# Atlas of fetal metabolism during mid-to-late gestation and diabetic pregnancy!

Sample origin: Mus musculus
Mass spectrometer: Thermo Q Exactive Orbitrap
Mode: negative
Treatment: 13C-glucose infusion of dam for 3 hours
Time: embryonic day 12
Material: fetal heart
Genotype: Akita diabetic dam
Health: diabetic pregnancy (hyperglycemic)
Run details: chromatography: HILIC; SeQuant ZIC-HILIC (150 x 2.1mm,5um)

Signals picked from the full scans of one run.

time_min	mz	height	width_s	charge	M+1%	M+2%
11.13	182.8962	5.6e4	27	-	-	-
11.13	215.0458	2.7e4	115	-	-	-
11.13	184.9848	2.3e4	24	-	-	-
11.13	326.0588	2.2e4	17	-	-	-
11.13	326.0407	1.6e4	14	-	-	-
11.13	205.0335	1.6e4	21	-	-	-
11.13	312.9128	1.2e4	85	-	-	-
11.19	122.9659	2.5e5	142	-	-	-
11.19	250.0354	1.2e5	145	1	21	-
11.19	171.0733	4.9e4	24	-	-	-
11.19	161.0916	2.3e4	27	-	-	-
11.19	305.0465	2.3e4	20	-	-	-
11.19	271.0212	2.1e4	27	-	-	-
11.19	336.9927	1.9e4	23	-	-	-
11.19	277.0380	1.5e4	17	-	-	-
11.19	342.1684	1.3e4	21	-	-	-
11.19	313.0140	1.3e4	27	-	-	-
11.19	462.0646	1.2e4	14	-	-	-
11.19	240.0210	1.2e4	88	-	-	-
11.19	166.0295	1.0e4	88	-	-	-
11.25	94.9913	6.8e4	41	-	-	-
11.25	422.0855	6.0e4	17	-	-	-
11.25	215.0634	2.8e4	24	-	-	-
11.25	285.1531	2.8e4	20	-	-	-
11.25	198.0139	2.5e4	20	-	-	-
11.25	205.0492	2.3e4	20	-	-	-
11.25	152.9252	2.3e4	109	-	-	-
11.25	343.0094	1.8e4	23	-	-	-
11.25	216.9269	1.7e4	85	-	-	-
11.25	189.0715	1.6e4	20	-	-	-
11.25	126.0291	1.5e4	31	-	-	-
11.25	178.0242	1.4e4	14	-	-	-
11.25	216.0584	1.2e4	14	-	-	-
11.25	328.0567	1.1e4	98	-	-	-
11.30	161.0074	1.7e5	17	1	9	-
11.30	377.9810	2.5e4	91	-	-	-
11.30	134.9713	1.7e4	98	-	-	-
11.30	273.0219	1.4e4	20	-	-	-
11.30	295.0359	1.0e4	14	-	-	-
11.30	376.9847	1.0e4	20	-	-	-
11.36	182.9297	4.8e4	68	-	-	-
11.36	223.0230	4.5e4	20	-	-	-
11.36	386.0318	1.8e4	17	-	-	-
11.36	165.9416	1.8e4	99	-	-	-
11.36	327.9834	1.1e4	81	-	-	-
11.41	161.8923	5.6e4	23	-	-	-
11.41	164.8937	5.4e4	26	-	-	-
11.41	312.0097	5.2e4	95	-	-	-
11.41	272.0174	4.3e4	99	-	-	-
11.41	246.9285	2.9e4	91	-	-	-
11.41	259.8519	2.3e4	23	-	-	-
11.41	232.9232	2.0e4	99	-	-	-
11.41	310.8762	1.9e4	85	-	-	-
11.41	302.8441	1.4e4	17	-	-	-
11.41	167.9425	1.3e4	85	-	-	-
11.41	197.0077	1.3e4	16	-	-	-
11.41	284.0472	1.3e4	88	-	-	-
11.41	261.8519	1.3e4	17	-	-	-
11.41	184.8739	1.2e4	17	-	-	-
11.41	190.9173	1.2e4	91	-	-	-
11.41	264.8535	1.2e4	17	-	-	-
11.41	290.0153	1.2e4	88	-	-	-
11.41	266.0369	1.1e4	91	-	-	-
11.41	148.0598	1.0e4	439	-	-	-
11.47	239.8700	1.9e5	23	-	-	-
11.47	242.8715	1.9e5	23	-	-	-
11.47	236.8690	1.9e5	23	-	-	-
11.47	162.8917	1.4e5	23	-	-	-
11.47	160.8909	9.3e4	23	-	-	-
11.47	159.8922	9.2e4	26	-	-	-
11.47	156.8931	8.6e4	23	-	-	-
11.47	163.9973	6.8e4	26	-	-	-
11.47	158.8914	4.8e4	23	-	-	-
11.47	184.9514	3.7e4	223	-	-	-
11.47	316.8458	3.0e4	26	-	-	-
11.47	262.8515	2.9e4	23	-	-	-
11.47	241.8689	2.4e4	23	-	-	-
11.47	429.2332	2.2e4	27	-	-	-
11.47	260.8506	2.0e4	23	-	-	-
11.47	305.9928	1.9e4	95	-	-	-
11.47	235.9522	1.9e4	74	-	-	-
11.47	367.2332	1.9e4	27	-	-	-
11.47	256.8527	1.7e4	26	-	-	-
11.47	317.8467	1.5e4	17	-	-	-
11.47	235.8702	1.5e4	20	-	-	-
11.47	320.8489	1.5e4	20	-	-	-
11.47	258.8511	1.2e4	20	-	-	-
11.47	371.9637	1.1e4	78	-	-	-
11.47	296.8452	1.0e4	20	-	-	-
11.52	182.9549	1.4e5	122	-	-	-
11.52	182.9360	1.0e5	58	-	-	-
11.52	318.8466	3.6e4	23	-	-	-
11.52	315.8468	2.5e4	26	-	-	-
11.52	312.8477	2.4e4	26	-	-	-
11.52	334.8947	1.8e4	81	-	-	-
11.52	127.0132	1.8e4	30	-	-	-
11.52	314.8462	1.5e4	23	-	-	-
11.52	143.0108	1.2e4	497	-	-	-
11.52	168.0569	9.7e3	429	-	-	-
11.58	156.0033	1.0e5	20	-	-	-
11.58	584.0405	3.0e4	17	-	-	-
11.58	112.0136	2.3e4	23	-	-	-
11.58	604.0166	1.9e4	14	-	-	-
11.58	218.0292	1.6e4	14	-	-	-
11.58	624.9946	1.2e4	14	-	-	-
11.58	406.9002	1.2e4	98	-	-	-
11.63	585.0442	1.0e5	20	1	18	-
11.63	601.0064	7.8e4	20	1	37	23
11.63	582.0339	7.7e4	20	1	46	-
11.63	173.0074	6.9e4	30	-	-	-
11.63	417.2334	4.9e4	27	-	-	-
11.63	235.0234	4.1e4	17	-	-	-
11.63	622.9885	4.0e4	20	-	-	-
11.63	607.0267	2.2e4	17	-	-	-
11.63	289.0086	2.1e4	17	-	-	-
11.63	187.1187	2.1e4	27	-	-	-
11.63	402.9930	1.5e4	14	-	-	-
11.63	355.2334	1.4e4	23	-	-	-
11.63	629.0080	1.2e4	14	-	-	-
11.63	226.1071	1.2e4	200	-	-	-
11.63	644.9691	1.2e4	14	-	-	-
11.69	182.9366	8.3e4	20	-	-	-
11.69	166.0129	4.4e4	27	-	-	-
11.69	184.9690	1.8e4	27	-	-	-
11.69	222.9983	1.7e4	23	-	-	-
11.69	166.0601	1.2e4	47	-	-	-
11.69	145.9819	9.9e3	91	-	-	-
11.75	159.1123	3.3e4	23	-	-	-
11.75	316.0432	1.8e4	95	-	-	-
11.75	116.9117	1.2e4	20	-	-	-
11.75	199.1045	1.1e4	17	-	-	-
11.75	184.9937	1.0e4	27	-	-	-
11.80	180.9565	3.9e4	99	-	-	-
11.80	290.8928	1.5e4	30	-	-	-
11.80	88.0024	1.3e4	483	-	-	-
11.80	116.9305	1.2e4	41	-	-	-
11.80	233.0290	1.2e4	13	-	-	-
11.80	148.9602	1.2e4	88	-	-	-
11.80	116.9401	1.0e4	13	-	-	-
11.86	182.9921	6.8e4	30	-	-	-
11.86	99.9241	3.9e4	68	-	-	-
11.86	144.9141	3.2e4	81	-	-	-
11.86	103.9185	1.7e4	92	-	-	-
11.86	116.9312	1.5e4	48	-	-	-
11.91	114.9324	1.1e5	54	-	-	-
11.91	196.9019	4.4e4	44	-	-	-
11.91	254.9178	3.1e4	95	-	-	-
11.91	262.9066	2.2e4	95	-	-	-
11.91	244.8735	2.0e4	41	-	-	-
11.91	106.9420	2.0e4	88	-	-	-
11.91	273.8819	2.0e4	41	-	-	-
11.91	140.9810	2.0e4	17	-	-	-
11.91	116.9224	1.9e4	24	-	-	-
11.91	141.9195	1.4e4	77	-	-	-
11.91	139.9737	1.4e4	34	-	-	-
11.91	200.9560	1.3e4	95	-	-	-
11.91	288.8852	1.2e4	88	-	-	-
11.91	196.8932	1.1e4	61	-	-	-
11.91	158.9744	1.1e4	88	-	-	-
11.91	179.0334	1.1e4	27	-	-	-
11.91	236.8861	1.0e4	31	-	-	-
11.91	207.0488	9.5e3	81	-	-	-
11.91	274.8791	9.4e3	14	-	-	-
11.97	117.9270	2.5e5	51	1	7	-
11.97	195.9043	1.7e5	51	1	9	-
11.97	272.8820	1.0e5	41	-	-	-
11.97	192.9099	5.8e4	54	-	-	-
11.97	138.9088	4.7e4	48	-	-	-
11.97	156.9194	3.3e4	51	-	-	-
11.97	187.9037	2.1e4	77	-	-	-
11.97	328.0149	2.0e4	67	-	-	-
11.97	485.1961	1.8e4	20	-	-	-
11.97	176.9407	1.8e4	99	-	-	-
11.97	134.8929	1.7e4	71	-	-	-
11.97	256.8891	1.3e4	78	-	-	-
11.97	204.0035	1.2e4	20	-	-	-
11.97	172.8843	1.1e4	24	-	-	-
11.97	142.9614	9.5e3	91	-	-	-
11.97	305.9704	9.5e3	27	-	-	-
11.97	282.2790	9.5e3	51	-	-	-
12.03	323.1443	1.9e5	27	1	14	-
12.03	118.9252	5.7e4	58	-	-	-
12.03	178.9016	5.3e4	51	-	-	-
12.03	345.1261	4.4e4	27	-	-	-
12.03	260.9277	3.1e4	41	-	-	-
12.03	241.0090	2.3e4	37	-	-	-
12.03	268.0699	2.0e4	99	-	-	-
12.03	367.1080	1.9e4	24	-	-	-
12.03	172.9157	1.4e4	91	-	-	-
12.03	184.9250	1.3e4	27	-	-	-
12.03	314.8847	1.3e4	85	-	-	-
12.03	300.9014	1.3e4	51	-	-	-
12.03	200.9096	1.2e4	34	-	-	-
12.03	282.9098	1.2e4	27	-	-	-
12.03	299.9119	1.0e4	31	-	-	-
12.09	216.8524	2.0e4	44	-	-	-
12.09	116.9229	1.7e4	51	-	-	-
12.09	176.0089	1.5e4	17	-	-	-
12.09	194.8757	9.8e3	21	-	-	-
12.09	212.8770	9.5e3	24	-	-	-
12.14	182.9785	4.8e4	74	-	-	-
12.14	258.9197	4.5e4	156	-	-	-
12.14	182.8946	3.3e4	67	-	-	-
12.14	320.8939	2.9e4	51	-	-	-
12.14	182.9984	2.8e4	73	-	-	-
12.14	194.9508	2.5e4	98	-	-	-
12.14	184.9766	1.5e4	61	-	-	-
12.14	116.9234	1.3e4	14	-	-	-
12.14	141.0540	1.0e4	109	-	-	-
12.14	141.0176	9.9e3	448	-	-	-
12.20	298.9120	5.1e4	152	-	-	-
12.20	316.8886	4.0e4	67	1	25	-
12.20	182.9803	3.7e4	74	-	-	-
12.20	360.8863	1.5e4	37	-	-	-
12.20	184.9423	1.4e4	94	-	-	-
12.20	131.9922	1.1e4	14	-	-	-
12.20	133.0166	1.1e4	384	-	-	-
12.25	210.0029	1.5e5	17	1	9	-
12.25	112.0023	8.4e4	24	-	-	-
12.25	183.9872	6.1e4	20	-	-	-
12.25	160.9337	2.1e4	74	-	-	-
12.25	116.9137	1.2e4	31	-	-	-
12.25	249.0029	1.1e4	13	-	-	-
12.31	184.9296	2.3e4	27	-	-	-
12.31	327.0301	1.4e4	34	-	-	-
12.31	278.9192	1.3e4	77	-	-	-
12.31	225.0060	1.0e4	13	-	-	-
12.31	269.0222	9.8e3	67	-	-	-
12.37	357.0252	3.2e4	37	-	-	-
12.37	351.0080	2.7e4	37	-	-	-
12.37	185.0075	2.3e4	20	-	-	-
12.37	309.0515	2.0e4	34	-	-	-
12.37	307.0274	1.7e4	27	-	-	-
12.37	301.0638	1.5e4	34	-	-	-
12.37	212.0875	1.5e4	30	-	-	-
12.37	289.0580	1.3e4	30	-	-	-
12.37	143.0808	1.0e4	24	-	-	-
12.37	297.2419	1.0e4	442	-	-	-
12.37	132.9217	1.0e4	20	-	-	-
12.42	198.9869	1.3e5	17	-	-	-
12.42	265.0559	1.3e5	27	-	-	-
12.42	115.9190	1.0e5	24	-	-	-
12.42	251.0612	8.4e4	27	-	-	-
12.42	245.0222	7.3e4	24	-	-	-
12.42	285.0367	7.0e4	37	-	-	-
12.42	291.0538	7.0e4	30	-	-	-
12.42	319.0618	5.1e4	24	-	-	-
12.42	287.0377	3.8e4	30	-	-	-
12.42	419.1480	3.8e4	20	-	-	-
12.42	145.0906	3.1e4	17	-	-	-
12.42	238.9116	2.9e4	58	-	-	-
12.42	345.0580	2.8e4	30	-	-	-
12.42	243.0799	2.7e4	34	-	-	-
12.42	381.2012	2.4e4	361	-	-	-
12.42	267.0354	2.4e4	23	-	-	-
12.42	453.1232	2.2e4	23	-	-	-
12.42	263.0793	2.2e4	37	-	-	-
12.42	293.1746	2.2e4	469	-	-	-
12.42	389.0219	2.1e4	30	-	-	-
12.42	145.1150	2.0e4	23	-	-	-
12.42	139.0053	1.9e4	445	-	-	-
12.42	417.1527	1.7e4	20	-	-	-
12.42	116.9188	1.5e4	47	-	-	-
12.42	337.1842	1.5e4	37	-	-	-
12.42	233.1016	1.5e4	441	-	-	-
12.42	245.0532	1.3e4	23	-	-	-
12.42	154.9968	1.2e4	13	-	-	-
12.42	455.1245	1.2e4	17	-	-	-
12.42	285.0146	1.2e4	20	-	-	-
12.42	306.9964	1.2e4	17	-	-	-
12.42	165.0628	1.2e4	23	-	-	-
12.42	260.1280	1.1e4	436	-	-	-
12.42	121.0642	1.0e4	94	-	-	-
12.42	203.0551	1.0e4	13	-	-	-
12.42	285.0916	9.6e3	13	-	-	-
12.48	229.0791	1.4e5	30	-	-	-
12.48	219.0648	1.2e5	30	-	-	-
12.48	182.9349	1.0e5	204	-	-	-
12.48	203.0871	7.0e4	34	-	-	-
12.48	269.0719	6.4e4	27	-	-	-
12.48	183.0278	5.9e4	17	-	-	-
12.48	223.0866	5.2e4	34	-	-	-
12.48	334.1402	5.2e4	27	-	-	-
12.48	234.0030	4.7e4	20	-	-	-
12.48	356.1844	4.1e4	27	-	-	-
12.48	331.1821	4.0e4	20	-	-	-
12.48	353.1765	3.9e4	17	-	-	-
12.48	241.0848	3.5e4	20	-	-	-
12.48	347.1595	3.2e4	20	-	-	-
12.48	351.1812	3.1e4	20	-	-	-
12.48	413.1303	2.9e4	23	-	-	-
12.48	146.0936	2.7e4	17	-	-	-
12.48	206.0080	2.6e4	20	-	-	-
12.48	201.0320	2.5e4	27	-	-	-
12.48	100.9319	2.4e4	20	-	-	-
12.48	230.0746	2.2e4	34	-	-	-
12.48	433.1424	2.2e4	20	-	-	-
12.48	291.2026	2.2e4	13	-	-	-
12.48	397.1661	2.1e4	17	-	-	-
12.48	374.1325	1.9e4	30	-	-	-
12.48	371.1740	1.8e4	20	-	-	-
12.48	427.0064	1.7e4	23	-	-	-
12.48	269.0598	1.6e4	30	-	-	-
12.48	170.0806	1.5e4	533	-	-	-
12.48	199.0682	1.4e4	20	-	-	-
12.48	440.1037	1.4e4	30	-	-	-
12.48	459.1405	1.3e4	17	-	-	-
12.48	310.0042	1.3e4	30	-	-	-
12.48	315.0592	1.2e4	23	-	-	-
12.48	367.0400	1.1e4	23	-	-	-
12.48	281.0295	9.8e3	17	-	-	-
12.54	252.0137	4.7e4	20	-	-	-
12.54	188.9927	3.9e4	27	-	-	-
12.54	349.0293	1.7e4	23	-	-	-
12.54	199.9522	1.5e4	156	-	-	-
12.54	188.0914	1.4e4	270	-	-	-
12.54	233.0290	1.3e4	27	-	-	-
12.54	476.1423	1.3e4	30	-	-	-
12.54	466.9985	1.3e4	30	-	-	-
12.54	190.0127	1.2e4	20	-	-	-
12.54	164.0336	1.2e4	176	-	-	-
12.54	127.0496	1.1e4	452	-	-	-
12.54	372.9986	9.8e3	27	-	-	-
12.59	320.0606	1.3e5	20	1	12	-
12.59	182.8976	5.9e4	13	-	-	-
12.59	276.9306	3.9e4	145	-	-	-
12.59	342.0425	3.3e4	20	-	-	-
12.59	184.8927	2.1e4	108	-	-	-
12.59	302.0503	2.1e4	17	-	-	-
12.59	205.0851	1.2e4	23	-	-	-
12.59	257.9233	1.2e4	176	-	-	-
12.59	281.0207	1.1e4	30	-	-	-
12.59	391.0005	1.0e4	37	-	-	-
12.65	138.9858	5.2e4	115	-	-	-
12.65	186.9638	2.6e4	121	-	-	-
12.65	306.1656	2.0e4	24	-	-	-
12.65	200.9403	1.7e4	439	-	-	-
12.65	244.1649	1.1e4	16	-	-	-
12.65	332.0634	9.9e3	74	-	-	-
12.70	219.9384	2.1e4	152	-	-	-
12.70	264.9419	1.4e4	101	-	-	-
12.70	241.9928	1.3e4	17	-	-	-
12.70	302.9266	1.2e4	104	-	-	-
12.76	220.9347	8.0e4	162	-	-	-
12.76	164.9822	5.4e4	91	-	-	-
12.76	182.9301	5.1e4	37	-	-	-
12.76	160.9679	3.8e4	118	-	-	-
12.76	163.9858	2.5e4	108	-	-	-
12.76	137.9895	1.3e4	122	-	-	-
12.76	184.9247	1.2e4	50	-	-	-
12.76	410.0399	1.1e4	57	-	-	-
12.76	221.9346	1.0e4	13	-	-	-
12.81	198.9527	1.4e5	145	-	-	-
12.81	242.9600	2.3e4	94	-	-	-
12.81	241.9637	1.2e4	111	-	-	-
12.87	94.9914	1.1e5	98	-	-	-
12.87	104.9984	1.9e4	149	-	-	-
12.87	275.9338	1.2e4	108	-	-	-
12.93	341.1900	4.9e4	20	-	-	-
12.98	279.0674	9.7e4	30	1	10	-
12.98	182.9957	4.1e4	74	-	-	-
12.98	182.9272	3.5e4	53	-	-	-
12.98	225.9979	3.1e4	20	-	-	-
12.98	173.1266	3.1e4	20	-	-	-
12.98	182.0081	2.5e4	20	-	-	-
12.98	373.0642	2.5e4	30	-	-	-
12.98	184.9681	2.2e4	94	-	-	-
12.98	112.9357	2.2e4	30	-	-	-
12.98	377.0354	1.9e4	30	-	-	-
12.98	385.1598	1.4e4	13	-	-	-
12.98	355.0536	1.3e4	33	-	-	-
12.98	365.1899	1.2e4	26	-	-	-
12.98	384.1281	1.1e4	30	-	-	-
12.98	173.1332	1.0e4	17	-	-	-
13.04	369.1960	2.2e5	20	1	13	-
13.04	235.0775	1.4e5	33	1	7	-
13.04	347.2143	1.3e5	20	1	14	-
13.04	182.9548	1.2e5	128	-	-	-
13.04	384.1904	1.0e5	30	1	16	-
13.04	178.0582	8.2e4	30	-	-	-
13.04	301.0492	7.9e4	33	-	-	-
13.04	229.0604	7.7e4	30	-	-	-
13.04	257.0855	7.0e4	30	-	-	-
13.04	293.0619	6.2e4	33	-	-	-
13.04	391.1780	6.2e4	23	1	14	-
13.04	174.1003	5.8e4	30	-	-	-
13.04	362.1462	5.4e4	30	1	13	-
13.04	225.0026	4.7e4	20	-	-	-
13.04	295.0321	4.7e4	33	-	-	-
13.04	521.3249	3.6e4	13	-	-	-
13.04	183.0302	3.6e4	53	-	-	-
13.04	213.0829	3.5e4	30	-	-	-
13.04	184.9509	3.5e4	33	-	-	-
13.04	315.0435	3.3e4	33	-	-	-
13.04	251.0929	2.9e4	30	-	-	-
13.04	253.0749	2.6e4	33	-	-	-
13.04	295.0411	1.9e4	30	-	-	-
13.04	475.1604	1.7e4	23	-	-	-
13.04	329.0700	1.5e4	26	-	-	-
13.04	558.3008	1.4e4	17	-	-	-
